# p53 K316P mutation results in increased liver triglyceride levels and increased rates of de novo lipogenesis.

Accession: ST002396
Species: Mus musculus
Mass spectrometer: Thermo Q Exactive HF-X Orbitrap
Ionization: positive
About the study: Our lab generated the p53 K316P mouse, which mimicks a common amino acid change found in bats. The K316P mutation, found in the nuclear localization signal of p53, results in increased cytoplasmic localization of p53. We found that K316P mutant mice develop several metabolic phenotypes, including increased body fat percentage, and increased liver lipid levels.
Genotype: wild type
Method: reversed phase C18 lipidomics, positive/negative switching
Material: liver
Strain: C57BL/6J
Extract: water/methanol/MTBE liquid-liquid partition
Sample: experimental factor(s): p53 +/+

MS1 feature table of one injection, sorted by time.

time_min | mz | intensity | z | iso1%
14.91 | 811.6067 | 2.3e6 | - | -
14.91 | 787.6040 | 2.1e6 | - | -
14.91 | 1202.8634 | 2.0e6 | - | -
14.91 | 587.5039 | 2.0e6 | - | -
14.91 | 1086.7957 | 1.7e6 | - | -
14.91 | 845.7454 | 1.7e6 | - | -
14.91 | 919.7176 | 1.7e6 | - | -
14.93 | 1868.5064 | 1.3e7 | 1 | 176
14.93 | 811.7546 | 8.3e6 | 1 | 60
14.93 | 941.7934 | 4.6e6 | - | -
14.93 | 796.7408 | 3.3e6 | - | -
14.93 | 269.2265 | 2.7e6 | - | -
14.93 | 337.2738 | 1.8e6 | - | -
14.95 | 789.7696 | 2.6e7 | 1 | 52
14.95 | 1324.1929 | 2.4e7 | 1 | 101
14.95 | 806.7956 | 8.4e6 | 1 | 59
14.95 | 639.5717 | 7.1e6 | 1 | 45
14.95 | 922.8338 | 3.7e6 | - | -
14.95 | 820.7397 | 2.6e6 | - | -
14.97 | 668.6345 | 2.5e7 | 1 | 51
14.97 | 952.7820 | 2.1e7 | - | -
14.97 | 1019.9516 | 1.9e7 | 1 | 86
14.97 | 912.8443 | 1.5e7 | - | -
14.97 | 939.8395 | 1.4e7 | - | -
14.97 | 780.7814 | 1.3e7 | 1 | 71
14.97 | 1293.2199 | 1.3e7 | 1 | 103
14.97 | 895.8125 | 1.3e7 | 1 | 61
14.97 | 977.7911 | 1.2e7 | 1 | 72
14.97 | 785.7352 | 1.1e7 | 1 | 66
14.97 | 257.2266 | 5.4e6 | - | -
14.97 | 1501.4177 | 5.3e6 | 1 | 128
14.97 | 1040.9591 | 4.5e6 | 1 | 82
14.97 | 974.8218 | 2.2e6 | - | -
14.99 | 1000.9287 | 2.1e7 | 1 | 71
14.99 | 869.7947 | 1.1e7 | 1 | 60
14.99 | 1817.6502 | 1.1e7 | 1 | 121
14.99 | 613.5549 | 1.1e7 | 1 | 45
14.99 | 1848.6209 | 7.2e6 | 1 | 112
14.99 | 1026.9423 | 7.2e6 | 1 | 58
14.99 | 1808.5406 | 6.9e6 | 1 | 144
